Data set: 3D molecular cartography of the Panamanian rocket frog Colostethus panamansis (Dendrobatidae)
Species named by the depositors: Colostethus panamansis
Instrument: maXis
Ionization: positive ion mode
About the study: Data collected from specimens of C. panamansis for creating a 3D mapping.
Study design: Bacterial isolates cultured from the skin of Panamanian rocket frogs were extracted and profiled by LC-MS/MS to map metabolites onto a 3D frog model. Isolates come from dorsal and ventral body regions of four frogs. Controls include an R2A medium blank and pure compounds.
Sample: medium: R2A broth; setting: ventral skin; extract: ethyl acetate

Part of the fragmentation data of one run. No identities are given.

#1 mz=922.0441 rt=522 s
95.084 51
107.962 52
181.049 40
192.082 45
279.148 41
358.032 40
360.909 40
367.206 44
391.083 43
393.231 41
443.032 45
481.365 41
502.132 41
578.173 39
587.925 38
622.014 41
630.281 50
641.193 42
644.012 100
645.540 38
687.047 45
713.139 47
770.669 40
807.737 39
809.887 40
835.808 39
890.528 42
920.281 65

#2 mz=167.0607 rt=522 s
125.080 11
133.014 37
137.108 14
151.024 100
152.023 12
167.057 18

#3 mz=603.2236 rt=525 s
107.047 49
156.138 40
163.106 35
179.031 34
181.055 78
184.071 57
185.044 73
186.046 34
191.140 35
218.081 46
266.060 34
266.125 32
307.890 53
315.871 32
334.094 47
337.098 60
373.066 40
409.091 34
413.933 33
416.952 58
425.117 34
440.138 32
441.154 100
505.726 36
506.999 37
546.966 33
573.185 52
599.250 33

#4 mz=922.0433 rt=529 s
247.049 70
287.052 66
301.128 59
307.990 54
347.842 55
401.957 61
463.008 64
475.982 63
507.969 75
509.105 55
532.120 56
569.836 63
603.192 65
613.363 51
622.032 100
686.869 57
697.719 63
713.813 51
734.452 60
741.920 62
744.088 98
818.002 74

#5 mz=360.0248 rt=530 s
105.033 30
105.069 10
108.066 8
125.024 8
140.972 6
149.060 10
150.071 6
161.099 8
163.075 100
164.087 14
173.141 7
203.059 7
216.146 6
223.076 5
227.037 5
241.034 5
249.060 12
262.190 6
272.030 5
276.981 5
288.981 5
290.872 6
309.947 6
344.973 5
345.297 6

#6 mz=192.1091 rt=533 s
105.070 18
129.099 23
134.056 24
135.041 44
139.004 19
149.008 80
149.074 15
150.090 100
151.034 15
153.000 21
164.072 17
165.102 15
166.084 21
167.029 21
168.077 22
169.039 65
171.034 20
175.077 19
178.035 18
181.074 16
182.082 19

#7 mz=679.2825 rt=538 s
127.053 6
144.079 5
265.102 6
290.681 5
301.091 5
310.144 5
318.100 7
319.174 5
337.107 66
338.106 17
339.070 6
365.134 100
366.134 19
367.184 5
367.752 5
379.060 5
406.048 7
424.445 6
428.922 6
430.704 5
438.009 5
447.127 7
494.108 5
517.531 5
531.864 5
545.935 5
562.926 7
607.081 6

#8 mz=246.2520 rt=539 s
96.080 23
106.086 24
115.966 17
120.069 23
121.081 16
132.994 16
134.006 15
145.064 22
149.954 20
154.072 34
166.946 16
171.037 21
184.204 35
186.994 16
192.935 20
193.016 16
199.977 21
202.220 17
220.001 24
224.984 19
228.232 100
229.228 18

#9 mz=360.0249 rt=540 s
105.033 43
105.068 7
155.076 7
155.111 7
160.008 5
163.074 100
164.076 27
171.010 5
175.096 8
205.998 7
209.940 7
216.064 6
231.078 6
241.058 7
246.898 5
249.972 8
267.101 7
277.141 5
298.981 7
303.115 5
308.243 5
315.018 7
320.962 6
322.092 5
328.010 6
357.871 12

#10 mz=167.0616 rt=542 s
103.004 6
107.098 5
109.062 6
115.003 10
120.081 8
133.011 25
148.085 6
149.008 9
149.043 14
149.072 5
150.047 6
151.024 100
152.020 12
153.020 15
157.008 8

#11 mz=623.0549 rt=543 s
269.937 5
289.944 6
331.952 14
351.959 6
353.955 5
393.971 21
395.967 5
413.978 15
415.973 13
455.988 14
457.983 5
475.993 24
477.989 41
478.987 5
540.007 100
541.009 12
558.016 33

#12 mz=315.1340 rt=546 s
105.036 36
106.039 7
125.063 4
149.059 100
150.065 23
188.022 5
272.899 5
284.910 4

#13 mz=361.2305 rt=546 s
105.033 54
106.033 4
111.007 5
117.073 7
121.083 5
127.079 7
150.060 6
154.052 5
158.967 6
163.076 100
164.081 14
182.078 8
185.102 5
187.038 5
199.074 5
207.064 4
212.922 4
216.993 6
248.955 4
267.158 5
277.107 6
285.131 4
288.986 6
289.059 5
321.013 6
332.219 6
338.893 7
349.183 7

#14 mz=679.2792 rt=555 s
209.104 7
229.108 9
235.010 9
248.077 8
256.056 8
285.066 7
292.972 7
295.087 8
299.980 6
303.062 7
322.089 7
325.025 6
337.102 65
338.101 11
356.936 6
365.136 100
365.186 9
366.152 21
413.867 7
420.981 6
457.165 7
482.347 6
499.837 8
591.034 6
605.727 6
622.030 7
625.712 6
631.304 7

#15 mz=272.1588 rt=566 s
97.990 7
105.031 6
115.959 5
119.083 8
121.103 8
127.098 10
133.115 5
139.117 8
140.105 5
147.048 5
149.060 100
165.092 6
168.107 11
194.117 7
195.130 6
200.986 6
204.948 6
209.116 6
230.020 7
233.030 5
238.835 7
239.164 8
255.177 6
256.267 7

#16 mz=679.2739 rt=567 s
140.073 4
243.025 4
312.125 5
313.173 4
337.002 5
337.107 48
365.135 100
366.138 19

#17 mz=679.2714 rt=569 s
133.095 5
151.043 5
158.966 5
231.058 4
243.105 5
250.121 5
279.094 5
281.176 5
324.818 4
337.105 72
338.109 16
363.216 5
365.060 5
365.137 100
366.139 40
367.216 5
392.157 5
411.120 6
417.227 7
438.738 5
442.525 5
467.196 6
478.087 6
504.261 7
529.971 6
552.171 5
570.153 5
619.137 5

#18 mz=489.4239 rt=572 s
97.063 6
133.032 7
133.967 7
136.006 6
140.960 5
149.066 7
158.996 6
168.005 5
170.104 5
189.060 6
191.148 6
210.974 5
218.969 6
237.107 5
238.063 5
259.119 6
265.115 5
266.920 5
267.125 6
285.057 5
313.071 5
319.116 5
337.124 6
337.942 5
426.350 5
444.351 100
445.351 24
446.352 15

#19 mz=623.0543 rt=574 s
274.932 5
287.950 5
289.943 6
290.932 4
291.941 5
329.958 4
331.954 11
351.958 7
373.963 4
393.970 19
413.978 18
415.973 14
455.986 16
457.982 6
475.994 20
477.989 33
478.989 6
540.006 100
541.009 11
558.016 27

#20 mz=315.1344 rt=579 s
105.036 21
106.037 8
149.059 100
150.067 14
197.082 4
209.038 4
217.110 5
221.098 4
226.038 5
257.131 6
258.941 6
272.927 5
277.900 6
279.240 8

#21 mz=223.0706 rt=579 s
119.000 31
137.084 44
162.938 35
188.064 45
190.973 37
191.002 55
192.002 38
194.994 31
203.056 42
207.033 100
208.035 53
209.014 89
210.012 38

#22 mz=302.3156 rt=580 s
97.945 11
106.087 23
139.056 8
147.119 9
150.037 11
156.888 7
181.123 14
185.011 8
185.063 8
189.134 8
195.131 6
196.209 8
201.082 8
215.016 9
224.048 7
258.276 17
259.292 7
263.119 9
269.977 9
270.104 8
270.127 7
284.293 100
284.353 7
285.299 15
286.105 10

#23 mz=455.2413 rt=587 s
118.969 41
137.060 36
140.066 35
158.901 49
158.968 43
159.116 35
193.069 40
198.052 38
211.099 40
214.803 35
229.116 31
245.135 100
253.171 41
256.117 31
259.077 42
265.057 36
267.113 81
268.125 32
276.009 52
291.152 80
313.054 34
337.107 54
392.214 37
399.176 40
400.156 32
416.899 34
453.198 36
453.258 46

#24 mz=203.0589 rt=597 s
97.012 4
109.007 4
125.004 17
184.033 5
185.042 89
186.049 100
187.053 12
188.053 10

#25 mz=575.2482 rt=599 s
261.107 52
262.113 12
337.104 100
338.106 25

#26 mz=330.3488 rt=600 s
102.090 7
105.034 27
106.087 12
149.059 100
268.301 5
286.310 6
312.325 27
313.328 8

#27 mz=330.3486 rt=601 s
102.092 12
105.033 32
106.085 7
149.059 100
286.315 5
312.327 47
313.326 8

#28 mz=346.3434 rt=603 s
105.031 6
118.086 7
118.104 4
122.081 9
123.080 4
141.021 4
171.115 5
298.311 100
299.313 13

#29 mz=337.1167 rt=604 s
96.996 84
100.110 81
109.055 70
119.086 60
133.104 64
141.053 88
185.146 53
189.104 94
207.155 61
212.080 50
213.111 51
224.137 51
248.892 53
251.169 50
260.951 50
265.018 72
265.113 72
277.154 61
277.179 58
295.168 63
317.174 79
320.240 52
335.223 81
335.247 100

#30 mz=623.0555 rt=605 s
245.937 4
288.933 5
289.945 6
331.954 10
351.960 7
373.964 6
393.971 24
395.972 5
413.975 11
415.975 12
416.967 4
455.988 20
457.987 4
475.992 23
477.990 47
478.986 6
540.005 100
541.012 14
558.017 34
559.027 4

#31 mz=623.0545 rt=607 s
269.934 5
289.942 5
331.952 11
351.963 9
393.970 29
395.967 6
413.976 16
415.973 15
455.986 18
457.984 5
475.993 20
477.991 34
540.006 100
541.012 8
558.017 32

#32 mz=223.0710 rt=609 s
97.064 40
118.997 46
121.069 29
133.004 27
160.060 26
166.879 41
191.008 36
194.997 33
195.017 29
207.029 100
209.011 82
211.004 30

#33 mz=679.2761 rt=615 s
140.076 4
189.108 5
193.123 6
196.873 5
217.115 4
221.075 4
259.100 5
264.837 4
337.103 47
337.260 4
338.110 10
350.002 4
359.083 5
363.227 5
365.136 100
366.137 8
367.151 7
413.191 4
445.232 4
473.112 4
622.018 5

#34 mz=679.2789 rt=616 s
120.964 5
135.114 6
136.077 6
168.981 5
184.073 5
195.098 5
210.092 5
224.881 6
231.116 5
236.124 5
237.147 5
254.853 6
259.071 5
305.136 7
337.107 63
338.101 6
349.181 5
351.174 6
365.133 100
366.139 28
404.182 5
457.192 7
505.079 5
570.988 5
583.160 6
617.195 5
622.042 7
633.186 5

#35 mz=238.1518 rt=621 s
121.097 6
122.091 5
136.111 23
137.114 6
148.077 18
149.084 5
162.089 5
178.122 100
179.127 20
180.130 6
238.149 8

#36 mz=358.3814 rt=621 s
97.049 7
102.093 16
105.032 82
119.085 10
153.088 8
163.076 100
165.086 7
169.093 6
181.123 6
189.003 7
189.055 6
193.109 6
212.078 6
212.975 6
263.154 9
273.100 7
297.341 14
313.128 7
318.111 6
340.357 88
341.361 20
349.230 7

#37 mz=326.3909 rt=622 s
109.068 50
124.083 54
125.064 62
133.041 50
137.096 49
146.109 70
149.057 68
149.094 52
165.014 56
180.090 58
183.133 60
184.998 58
186.225 99
190.999 52
208.108 55
221.103 53
235.106 60
244.047 76
264.199 65
278.709 55
310.316 100
311.241 55
324.224 83

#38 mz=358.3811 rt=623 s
105.033 100
106.077 11
106.093 9
133.100 9
153.084 9
160.126 12
163.039 10
163.076 76
165.023 10
165.117 8
175.151 9
186.109 10
203.105 9
227.961 12
229.010 10
229.144 16
251.236 10
256.994 9
257.021 11
317.188 12
338.211 11
340.354 31
341.367 28

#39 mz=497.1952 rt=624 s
111.043 60
150.132 48
152.121 47
153.052 100
171.122 49
173.112 60
201.094 57
217.190 46
221.006 46
228.226 49
229.056 46
233.078 61
237.117 48
245.114 50
305.093 47
313.071 57
317.163 47
327.210 54
327.826 45
338.125 72
339.169 62
360.218 54
390.234 45
421.077 51
424.972 48
431.163 46
437.253 67
450.803 61

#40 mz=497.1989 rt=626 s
97.056 9
124.976 9
125.094 7
175.000 9
185.062 8
208.970 7
213.104 8
217.048 10
230.991 12
233.077 100
267.115 13
268.135 9
285.100 8
294.213 7
295.081 7
301.057 10
317.208 10
318.253 7
323.142 7
335.211 10
353.175 9
365.834 9
369.222 9
381.095 69
399.236 7
433.269 7
437.257 15
438.245 8

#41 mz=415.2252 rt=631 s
101.057 7
103.053 6
107.085 11
119.086 100
120.092 15
129.054 6
130.162 4
133.064 5
135.081 36
199.116 6
202.123 8
232.058 4
247.142 5
249.037 5
259.202 4
267.014 5
283.008 8
345.145 5
365.053 4
368.230 5
369.258 5
372.309 5
373.249 5
413.190 7
413.400 4

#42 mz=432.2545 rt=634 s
105.028 5
107.009 7
107.086 21
111.043 15
115.056 5
119.086 100
120.090 9
135.042 6
135.081 73
136.083 17
136.108 6
157.102 5
189.103 6
193.119 6
222.148 7
223.086 6
223.154 9
245.071 6
260.099 5
265.143 5
281.138 9
312.214 6
339.251 5
387.190 7
388.181 9
390.177 8
429.283 6
432.250 17

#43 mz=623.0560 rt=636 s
125.992 6
204.974 4
267.940 4
269.937 5
289.945 5
291.936 5
309.952 4
311.945 4
329.953 5
331.954 15
333.951 4
337.102 7
351.964 10
353.952 5
373.965 5
391.977 5
393.973 20
413.977 17
415.970 17
416.957 6
455.989 22
457.980 6
475.991 20
477.988 39
478.992 5
540.006 100
541.007 13
558.016 39

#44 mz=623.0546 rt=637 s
287.942 5
289.944 7
291.943 6
331.954 10
337.106 5
351.961 11
353.957 7
393.971 22
395.963 5
413.975 11
415.969 11
455.989 17
457.982 8
475.993 22
477.990 41
478.988 7
540.008 100
541.006 15
558.017 33
559.020 5

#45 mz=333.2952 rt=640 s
105.032 36
149.060 100
150.059 7
225.042 12
226.044 4

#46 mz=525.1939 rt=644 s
100.085 62
143.080 51
149.008 85
149.061 79
163.161 54
178.937 62
201.162 100
223.006 58
236.963 61
261.115 79
269.005 53
273.151 56
276.953 53
277.177 68
282.276 76
321.333 60
324.880 48
337.095 54
371.041 47
379.064 55
387.039 47
403.131 81
455.162 68
463.231 61
465.287 72
467.229 51
505.265 56

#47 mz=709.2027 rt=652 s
133.086 4
137.945 4
147.122 4
319.224 4
337.104 100
338.107 28
339.247 6
361.232 13
381.123 5
391.216 4
393.256 4
395.111 9
397.125 8
472.801 5
485.121 4
589.305 5
707.400 4

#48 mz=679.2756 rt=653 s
337.105 58
338.110 9
365.137 100
366.141 19
367.144 5

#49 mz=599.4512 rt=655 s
107.084 22
123.046 18
140.052 30
147.072 21
149.058 25
150.058 20
150.127 18
179.068 18
181.125 18
203.121 23
209.119 22
253.151 19
255.227 20
272.976 22
281.067 22
287.134 18
289.173 17
309.214 19
337.110 100
343.185 19
344.973 18
381.125 21
447.228 25
522.691 18
537.342 23
597.277 19
597.326 28
597.368 18

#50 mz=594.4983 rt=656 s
109.096 8
123.115 11
129.072 8
137.131 9
145.099 9
147.115 25
161.136 36
162.135 9
163.146 13
165.085 8
201.158 17
203.173 13
215.177 26
217.189 11
229.194 9
243.207 12
259.143 8
263.269 11
277.122 8
289.292 12
315.305 9
337.104 61
338.102 9
366.148 11
397.378 100
398.384 30
402.195 7
555.247 10

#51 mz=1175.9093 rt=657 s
397.382 12
398.383 10
599.427 100
600.430 29
601.433 9
